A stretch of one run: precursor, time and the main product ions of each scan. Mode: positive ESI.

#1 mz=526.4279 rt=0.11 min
526.426, 100 / 327.198, 56 / 405.947, 29 / 509.402, 25 / 133.088, 12 / 177.112, 10 / 465.994, 9 / 423.949, 6 / 440.021, 4 / 283.178, 3

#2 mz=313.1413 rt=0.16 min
149.023, 100 / 91.056, 80 / 313.144, 31 / 205.086, 20 / 271.933, 12 / 118.085, 10 / 119.093, 8 / 205.076, 4 / 65.046, 4 / 121.027, 3

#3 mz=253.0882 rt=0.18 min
195.024, 100 / 116.961, 70 / 59.059, 40 / 134.970, 6 / 88.931, 3 / 152.979, 3 / 114.944, 3

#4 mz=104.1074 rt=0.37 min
60.080, 100 / 58.064, 85 / 59.072, 6

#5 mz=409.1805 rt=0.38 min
310.847, 100 / 409.181, 59 / 114.893, 56 / 112.896, 32 / 212.870, 29 / 136.940, 25 / 308.850, 13 / 234.917, 10 / 210.871, 8 / 212.971, 6

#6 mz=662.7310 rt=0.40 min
564.759, 100 / 466.783, 88 / 662.737, 60 / 292.875, 38 / 294.872, 38 / 112.896, 28 / 334.688, 26 / 310.847, 25 / 308.852, 22 / 286.802, 21

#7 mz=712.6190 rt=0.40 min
516.667, 100 / 712.624, 62 / 336.688, 58 / 532.637, 45 / 284.809, 35 / 262.754, 32 / 334.697, 30 / 556.686, 29 / 540.700, 29 / 308.851, 27

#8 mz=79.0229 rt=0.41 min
64.000, 100 / 79.024, 76 / 61.014, 17 / 62.992, 10 / 62.020, 7 / 64.971, 2

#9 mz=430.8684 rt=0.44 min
234.915, 100 / 332.891, 87 / 136.940, 82 / 430.868, 13 / 328.149, 2

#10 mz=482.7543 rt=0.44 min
286.801, 100 / 308.849, 58 / 112.897, 58 / 114.893, 51 / 310.847, 49 / 136.940, 43 / 384.784, 39 / 334.695, 36 / 438.744, 33 / 210.869, 26

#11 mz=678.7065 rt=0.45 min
580.738, 100 / 482.748, 59 / 384.779, 21 / 176.874, 20 / 426.130, 17 / 234.909, 12 / 408.804, 11 / 469.142, 6 / 425.137, 6 / 308.854, 5

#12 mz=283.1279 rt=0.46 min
283.129, 100 / 114.962, 29 / 116.053, 22 / 227.092, 14 / 171.024, 13 / 135.082, 12 / 102.967, 12 / 209.062, 9 / 208.976, 9 / 119.051, 9

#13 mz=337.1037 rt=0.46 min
337.107, 100 / 238.920, 22 / 138.936, 18 / 236.917, 15 / 176.875, 15 / 136.941, 13 / 112.897, 12 / 136.975, 12 / 292.917, 11 / 178.874, 10

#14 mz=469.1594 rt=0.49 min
371.100, 100 / 409.161, 77 / 370.860, 66 / 355.062, 63 / 370.892, 44 / 368.861, 33 / 452.155, 33 / 112.898, 28 / 452.186, 27 / 176.874, 19

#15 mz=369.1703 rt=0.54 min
369.166, 100 / 105.070, 42 / 270.948, 36 / 112.895, 9 / 316.169, 6 / 119.051, 5 / 95.053, 2

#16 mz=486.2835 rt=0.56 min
486.279, 100 / 100.113, 34 / 469.336, 15 / 387.175, 12 / 366.091, 12 / 441.220, 7 / 364.123, 5 / 55.060, 5 / 105.067, 3 / 121.063, 2

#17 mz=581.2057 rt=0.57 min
195.035, 100 / 116.968, 9 / 477.141, 3 / 134.975, 3 / 425.132, 2 / 453.189, 2

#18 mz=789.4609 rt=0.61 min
414.213, 100 / 789.465, 23 / 453.160, 15 / 415.211, 4 / 416.208, 3

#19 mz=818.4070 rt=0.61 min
415.210, 100 / 432.237, 44 / 387.179, 25 / 818.406, 17 / 404.205, 13 / 119.086, 12 / 281.138, 6 / 135.080, 3

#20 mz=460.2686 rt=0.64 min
460.265, 100 / 119.085, 51 / 415.207, 49 / 443.205, 35 / 135.080, 12 / 281.150, 3 / 107.089, 3 / 117.076, 2 / 133.067, 2 / 295.118, 2

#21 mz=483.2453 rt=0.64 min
483.248, 100 / 69.046, 31 / 415.205, 15 / 119.086, 9 / 332.128, 7 / 434.153, 6 / 415.224, 4

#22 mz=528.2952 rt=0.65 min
415.210, 100 / 119.085, 48 / 528.294, 25 / 135.080, 13 / 281.140, 11 / 468.136, 9 / 454.166, 7 / 327.202, 6 / 394.070, 6 / 397.205, 4

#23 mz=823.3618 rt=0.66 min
437.190, 100 / 409.161, 18 / 823.360, 17 / 453.166, 11

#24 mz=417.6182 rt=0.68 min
119.085, 100 / 120.088, 66 / 121.092, 18 / 135.079, 8 / 136.083, 5 / 133.064, 2 / 283.145, 2 / 91.054, 2 / 107.086, 2 / 282.139, 2

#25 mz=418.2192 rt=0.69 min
418.218, 100 / 119.085, 71 / 120.088, 65 / 121.091, 19 / 133.064, 9 / 135.080, 6 / 249.108, 5 / 267.120, 5 / 137.086, 5 / 117.070, 2

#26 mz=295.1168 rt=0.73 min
133.065, 100 / 237.082, 46 / 295.116, 44 / 195.034, 34 / 116.968, 29 / 277.214, 21 / 105.071, 12 / 151.077, 6 / 127.039, 6 / 222.119, 5

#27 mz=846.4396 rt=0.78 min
415.209, 100 / 432.236, 27 / 119.086, 10 / 846.436, 10 / 281.138, 8 / 135.081, 3 / 397.198, 2

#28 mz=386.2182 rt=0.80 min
313.119, 100 / 369.182, 97 / 257.057, 11 / 83.050, 10 / 175.014, 6 / 227.047, 3

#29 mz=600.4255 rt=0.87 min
600.422, 100 / 186.222, 28 / 415.208, 24 / 119.086, 10 / 371.222, 9 / 494.157, 6 / 438.191, 5 / 583.427, 4 / 195.033, 3 / 177.109, 3

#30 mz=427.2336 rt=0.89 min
427.234, 100 / 59.063, 35 / 232.989, 5 / 410.168, 2 / 119.086, 1 / 283.177, 1 / 410.322, 1 / 159.083, 1 / 367.164, 1

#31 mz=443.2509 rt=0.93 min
443.252, 100 / 59.063, 63 / 119.090, 8 / 338.887, 3 / 133.065, 3 / 322.986, 2 / 147.119, 2

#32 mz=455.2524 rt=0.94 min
455.250, 100 / 59.063, 41 / 453.724, 3 / 337.214, 1

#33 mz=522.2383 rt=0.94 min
449.147, 100 / 393.084, 44 / 337.023, 12 / 522.236, 11 / 505.214, 10 / 260.992, 6

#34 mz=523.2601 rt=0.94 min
450.149, 100 / 394.089, 30 / 523.254, 29 / 449.144, 27 / 393.085, 16 / 506.218, 9 / 337.021, 8 / 260.991, 7 / 338.026, 6 / 261.994, 3

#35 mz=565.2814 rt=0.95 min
565.275, 100 / 371.054, 63 / 195.035, 20 / 509.214, 14 / 329.008, 10 / 59.062, 9 / 449.149, 5 / 505.136, 4 / 548.279, 4 / 393.085, 4

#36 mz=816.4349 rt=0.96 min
415.210, 100 / 251.126, 41 / 432.237, 40 / 385.199, 31 / 474.282, 27 / 402.227, 25 / 439.244, 24 / 816.432, 22 / 119.086, 16 / 457.260, 16

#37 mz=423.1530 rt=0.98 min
423.154, 100 / 406.158, 21 / 350.097, 19 / 349.096, 4 / 294.037, 2 / 233.000, 2 / 377.145, 1 / 406.188, 1 / 302.832, 1 / 293.033, 1

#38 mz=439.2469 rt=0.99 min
119.086, 100 / 439.245, 56 / 261.112, 45 / 133.067, 19 / 256.963, 16 / 258.937, 10 / 151.081, 10 / 111.043, 9 / 336.985, 8 / 281.253, 6

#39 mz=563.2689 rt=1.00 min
563.267, 100 / 195.036, 11 / 59.063, 11 / 459.178, 6 / 503.109, 3 / 527.081, 2 / 420.937, 2 / 438.192, 1 / 116.979, 1 / 116.964, 1

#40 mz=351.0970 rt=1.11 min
351.099, 100 / 277.079, 18 / 193.062, 7 / 259.070, 5 / 232.980, 4 / 133.065, 4 / 173.134, 4 / 193.082, 3 / 119.082, 1

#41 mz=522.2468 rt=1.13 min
505.218, 100 / 449.150, 88 / 393.081, 75 / 105.071, 31 / 385.168, 13 / 505.314, 11 / 337.024, 10 / 195.035, 9 / 184.079, 9 / 260.988, 8

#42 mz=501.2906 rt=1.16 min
501.288, 100 / 59.063, 39 / 419.175, 22 / 419.192, 19 / 360.263, 6 / 397.014, 4 / 119.084, 4 / 281.136, 3 / 116.967, 2 / 59.993, 2

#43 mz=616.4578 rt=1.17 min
599.437, 100 / 496.185, 61 / 557.148, 50 / 557.182, 39 / 496.156, 34 / 89.062, 26 / 177.113, 23 / 133.083, 22 / 422.234, 19 / 339.290, 17

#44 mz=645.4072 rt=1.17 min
645.405, 100 / 59.063, 11 / 583.316, 1 / 499.133, 1

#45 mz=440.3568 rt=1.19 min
440.353, 100 / 423.329, 81 / 283.173, 21 / 133.085, 14 / 89.058, 7 / 195.114, 4 / 421.964, 4 / 149.024, 3 / 185.193, 3 / 177.112, 3

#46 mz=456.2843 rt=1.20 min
456.283, 100 / 59.062, 53 / 156.138, 30 / 98.097, 5 / 60.064, 3 / 397.197, 3 / 138.126, 2 / 439.245, 2 / 348.656, 2 / 354.907, 1

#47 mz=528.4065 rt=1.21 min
528.405, 100 / 387.278, 87 / 511.375, 38 / 385.277, 33 / 386.278, 28 / 133.090, 17 / 415.210, 14 / 89.063, 10 / 401.931, 7 / 339.283, 6

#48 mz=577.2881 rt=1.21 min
577.287, 100 / 59.063, 14 / 456.948, 11 / 419.181, 8 / 560.386, 5 / 195.031, 4 / 117.114, 1 / 116.972, 1 / 374.938, 1 / 87.046, 1

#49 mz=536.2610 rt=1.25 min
519.234, 100 / 393.087, 42 / 449.152, 30 / 536.258, 30 / 105.070, 19 / 281.056, 14 / 503.106, 12 / 279.127, 11 / 133.064, 9 / 399.183, 7

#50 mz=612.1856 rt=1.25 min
595.157, 100 / 612.177, 40 / 539.091, 28 / 335.173, 13 / 223.054, 11 / 483.026, 7 / 279.114, 6 / 271.202, 6 / 357.070, 3 / 215.144, 2

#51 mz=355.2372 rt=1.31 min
59.063, 100 / 355.239, 45 / 294.977, 14 / 295.193, 11 / 165.074, 10 / 320.277, 6 / 319.202, 6 / 232.974, 5 / 199.069, 5 / 337.323, 5

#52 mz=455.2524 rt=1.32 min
455.250, 100 / 59.062, 71 / 119.086, 28 / 438.348, 14 / 335.047, 13 / 334.982, 8 / 274.943, 6 / 334.926, 4 / 284.181, 2

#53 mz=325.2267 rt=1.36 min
325.225, 100 / 176.107, 52 / 308.258, 28 / 100.117, 10 / 180.176, 8 / 307.264, 6 / 290.257, 6 / 208.162, 5 / 226.182, 5 / 220.970, 5

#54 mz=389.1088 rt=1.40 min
195.035, 100 / 116.967, 37 / 371.052, 16 / 223.063, 6 / 281.048, 5 / 207.030, 5 / 134.978, 5 / 297.084, 4 / 225.042, 3 / 149.043, 2

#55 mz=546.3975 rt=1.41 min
546.396, 100 / 529.368, 44 / 184.072, 15 / 291.229, 13 / 403.228, 12 / 133.086, 7 / 407.180, 5 / 165.092, 5 / 529.255, 5 / 177.113, 4

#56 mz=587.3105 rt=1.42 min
587.316, 100 / 525.141, 30 / 195.039, 14 / 253.084, 13 / 416.250, 11 / 482.907, 7 / 362.875, 6 / 184.068, 6 / 59.070, 4 / 134.985, 4

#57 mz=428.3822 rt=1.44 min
267.163, 100 / 285.172, 38 / 327.183, 28 / 428.381, 25 / 345.193, 18 / 411.211, 13 / 59.063, 11 / 263.138, 10 / 326.196, 8 / 411.226, 8

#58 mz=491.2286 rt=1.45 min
431.171, 100 / 375.110, 38 / 491.229, 15 / 319.049, 9 / 223.053, 8 / 59.063, 6 / 431.215, 5 / 195.032, 4 / 215.141, 4 / 335.175, 4

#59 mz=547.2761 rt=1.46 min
547.277, 100 / 59.063, 18 / 530.380, 12 / 383.141, 9 / 427.011, 6 / 195.034, 6 / 184.072, 5 / 401.150, 5 / 291.232, 4 / 425.149, 4

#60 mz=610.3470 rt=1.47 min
610.350, 100 / 195.037, 55 / 184.077, 54 / 355.085, 23 / 416.211, 20 / 550.227, 15 / 451.175, 14 / 355.064, 12 / 116.967, 10 / 195.051, 9

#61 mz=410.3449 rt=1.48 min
393.322, 100 / 410.345, 93 / 239.150, 86 / 149.024, 86 / 393.227, 53 / 133.086, 22 / 89.063, 17 / 279.170, 17 / 177.112, 14 / 261.147, 13

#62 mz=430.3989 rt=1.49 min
430.396, 100 / 59.062, 40 / 267.164, 10 / 413.307, 9 / 392.314, 8 / 271.159, 8 / 269.165, 8 / 286.172, 5 / 203.117, 5 / 119.086, 5

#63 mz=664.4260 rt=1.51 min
584.477, 100 / 664.434, 42 / 567.436, 14 / 567.456, 14 / 601.974, 12 / 524.207, 11 / 647.293, 9 / 437.188, 7 / 604.244, 6 / 118.088, 5

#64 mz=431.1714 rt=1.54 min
431.172, 100 / 237.080, 76 / 195.035, 39 / 116.969, 23 / 195.050, 15 / 134.978, 3 / 414.229, 3 / 375.104, 3 / 311.255, 2 / 273.190, 2

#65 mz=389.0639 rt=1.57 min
195.035, 100 / 116.967, 31 / 371.054, 19 / 389.059, 8 / 134.978, 3 / 329.006, 3 / 263.021, 2

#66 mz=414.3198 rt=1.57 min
271.153, 100 / 397.292, 96 / 414.314, 79 / 121.063, 16 / 165.087, 16 / 133.085, 16 / 397.207, 10 / 247.203, 9 / 397.196, 8 / 89.062, 8

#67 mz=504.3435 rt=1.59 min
504.336, 100 / 363.284, 25 / 184.072, 11 / 487.229, 7 / 104.111, 6 / 487.362, 6 / 240.098, 5 / 487.348, 5 / 86.100, 4 / 252.109, 4

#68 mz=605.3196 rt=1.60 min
605.316, 100 / 217.017, 15 / 59.063, 6 / 411.043, 3 / 195.035, 2 / 545.343, 2 / 493.135, 2 / 485.151, 2 / 411.021, 2 / 411.052, 2

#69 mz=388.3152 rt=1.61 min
59.064, 100 / 371.311, 53 / 129.055, 28 / 371.229, 26 / 241.178, 21 / 151.151, 20 / 259.191, 15 / 83.051, 12 / 71.088, 7 / 334.320, 5

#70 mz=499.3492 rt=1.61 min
499.346, 100 / 457.143, 13 / 184.072, 9 / 186.075, 8 / 105.111, 5 / 481.313, 4 / 481.333, 4 / 104.106, 3 / 393.181, 3 / 250.978, 3

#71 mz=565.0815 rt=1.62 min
371.054, 100 / 195.035, 27 / 329.008, 25 / 565.082, 15 / 353.047, 4 / 321.023, 4 / 116.965, 4 / 286.960, 3 / 310.997, 3 / 531.293, 2

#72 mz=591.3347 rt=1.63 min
591.338, 100 / 195.035, 14 / 533.356, 10 / 253.090, 9 / 449.179, 8 / 531.195, 7 / 59.063, 7 / 470.967, 4 / 547.166, 3 / 533.329, 1

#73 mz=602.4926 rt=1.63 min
417.256, 100 / 416.254, 82 / 133.085, 39 / 415.249, 31 / 585.443, 25 / 89.061, 22 / 177.112, 18 / 134.090, 14 / 544.334, 9 / 178.117, 8

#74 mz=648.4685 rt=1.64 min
648.467, 100 / 631.436, 34 / 305.247, 9 / 491.284, 6 / 133.085, 6 / 631.343, 4 / 454.200, 4 / 177.110, 4 / 454.292, 4 / 496.337, 3

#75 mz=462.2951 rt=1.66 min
462.297, 100 / 445.189, 36 / 290.283, 14 / 308.292, 14 / 444.286, 13 / 389.128, 11 / 223.052, 4 / 388.259, 4 / 333.063, 2 / 271.203, 2

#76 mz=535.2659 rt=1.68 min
535.267, 100 / 59.062, 19 / 476.219, 5 / 494.132, 3 / 473.157, 2 / 414.947, 1 / 195.032, 1 / 533.538, 1 / 435.165, 1 / 475.223, 1

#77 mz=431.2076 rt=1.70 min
431.211, 100 / 237.085, 17 / 195.037, 11 / 225.043, 11 / 281.137, 6 / 116.967, 5 / 161.071, 4 / 140.987, 4 / 371.185, 3 / 225.068, 3

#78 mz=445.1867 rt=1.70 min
445.187, 100 / 389.131, 18 / 333.057, 12 / 223.051, 9 / 279.105, 9 / 223.065, 7 / 257.038, 6 / 321.207, 6 / 85.030, 5 / 271.202, 5

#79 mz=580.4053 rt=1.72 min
522.354, 100 / 184.073, 21 / 539.137, 15 / 580.406, 11 / 497.088, 10 / 531.272, 10 / 504.341, 7 / 149.096, 4 / 518.252, 3 / 104.109, 3

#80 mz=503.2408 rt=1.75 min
503.235, 100 / 59.062, 24 / 119.085, 22 / 105.073, 16 / 460.252, 15 / 119.048, 6 / 340.306, 5 / 120.963, 5 / 59.071, 3

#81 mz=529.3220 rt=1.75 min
529.328, 100 / 473.121, 54 / 59.064, 31 / 485.175, 27 / 469.132, 19 / 469.205, 19 / 470.284, 18 / 441.181, 16 / 469.169, 11 / 416.045, 10

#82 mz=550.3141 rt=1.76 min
533.286, 100 / 550.312, 91 / 119.085, 47 / 237.162, 25 / 184.072, 13 / 133.064, 11 / 413.192, 10 / 309.129, 9 / 135.079, 6 / 297.136, 5

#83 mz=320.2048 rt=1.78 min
285.171, 100 / 303.183, 35 / 121.014, 28 / 203.093, 22 / 137.009, 11 / 219.087, 10 / 221.104, 5 / 159.002, 4 / 153.001, 3 / 118.996, 2

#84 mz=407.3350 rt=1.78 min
239.156, 100 / 282.046, 71 / 390.299, 67 / 356.080, 42 / 323.010, 40 / 224.063, 38 / 239.143, 34 / 217.017, 33 / 89.062, 32 / 347.205, 31

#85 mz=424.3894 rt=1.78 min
239.149, 100 / 407.335, 48 / 133.086, 29 / 89.061, 21 / 177.112, 8 / 195.122, 4 / 151.096, 4

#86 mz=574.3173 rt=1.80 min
557.291, 100 / 119.086, 34 / 574.318, 30 / 421.203, 24 / 423.219, 14 / 271.136, 7 / 539.278, 7 / 133.067, 4 / 289.144, 3 / 403.198, 3

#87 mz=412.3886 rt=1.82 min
59.063, 100 / 412.391, 94 / 217.016, 29 / 218.025, 29 / 232.981, 15 / 293.007, 11 / 149.021, 8 / 352.042, 7 / 250.998, 4 / 119.087, 4

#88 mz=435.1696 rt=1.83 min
435.171, 100 / 229.000, 37 / 183.039, 23 / 165.031, 18 / 314.978, 13 / 379.106, 10 / 117.011, 8 / 147.018, 6 / 135.015, 3 / 379.087, 3

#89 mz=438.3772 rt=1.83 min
438.373, 100 / 421.353, 79 / 239.148, 76 / 133.086, 22 / 89.061, 12 / 195.037, 11 / 257.973, 8 / 421.374, 8 / 177.111, 7 / 149.022, 5

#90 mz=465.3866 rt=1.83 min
235.147, 100 / 465.386, 58 / 331.144, 40 / 220.122, 23 / 237.162, 15 / 197.068, 15 / 281.103, 13 / 223.144, 11 / 119.085, 10 / 59.062, 9

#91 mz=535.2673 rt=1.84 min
535.266, 100 / 59.062, 22 / 341.265, 20 / 518.253, 4 / 119.083, 3 / 414.964, 3 / 229.005, 2 / 120.092, 2 / 195.033, 2 / 195.039, 1

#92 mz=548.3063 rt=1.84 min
548.311, 100 / 195.035, 38 / 489.237, 25 / 184.073, 23 / 531.181, 17 / 488.216, 13 / 296.055, 11 / 327.288, 11 / 489.220, 8 / 531.374, 8

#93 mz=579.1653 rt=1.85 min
579.165, 100 / 549.152, 36 / 519.256, 25 / 385.287, 22 / 458.198, 16 / 433.149, 14 / 117.009, 12 / 279.108, 9 / 457.202, 7 / 518.242, 7

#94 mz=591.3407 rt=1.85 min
591.341, 100 / 533.344, 14 / 59.062, 13 / 530.133, 6 / 547.197, 5 / 533.367, 5 / 400.984, 2 / 324.909, 2 / 465.206, 1 / 436.165, 1

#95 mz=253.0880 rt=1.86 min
195.036, 100 / 116.968, 76 / 59.063, 38 / 253.090, 12 / 134.980, 7 / 88.937, 3 / 114.951, 3 / 152.987, 3

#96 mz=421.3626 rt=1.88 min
421.364, 100 / 59.062, 27 / 275.016, 19 / 172.950, 9 / 272.949, 8 / 256.955, 8 / 256.997, 7 / 256.973, 6 / 104.991, 5 / 59.071, 5

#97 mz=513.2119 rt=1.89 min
457.149, 100 / 513.213, 32 / 195.035, 13 / 250.986, 4 / 184.073, 3 / 393.178, 2 / 116.967, 2

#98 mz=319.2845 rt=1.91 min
151.097, 100 / 319.281, 47 / 133.088, 33 / 221.081, 28 / 215.098, 28 / 89.062, 27 / 168.052, 25 / 214.952, 17 / 302.204, 17 / 110.971, 15

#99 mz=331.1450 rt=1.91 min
235.146, 100 / 220.123, 80 / 331.145, 20 / 313.132, 13 / 205.101, 13 / 223.146, 10 / 206.108, 3 / 221.136, 3 / 219.118, 3 / 281.107, 3

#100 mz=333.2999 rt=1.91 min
59.063, 100 / 235.148, 87 / 222.132, 85 / 231.917, 72 / 237.158, 66 / 220.125, 56 / 299.237, 49 / 151.096, 47 / 116.966, 31 / 98.979, 28

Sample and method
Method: positive ion mode
Run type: pooled QC
Project: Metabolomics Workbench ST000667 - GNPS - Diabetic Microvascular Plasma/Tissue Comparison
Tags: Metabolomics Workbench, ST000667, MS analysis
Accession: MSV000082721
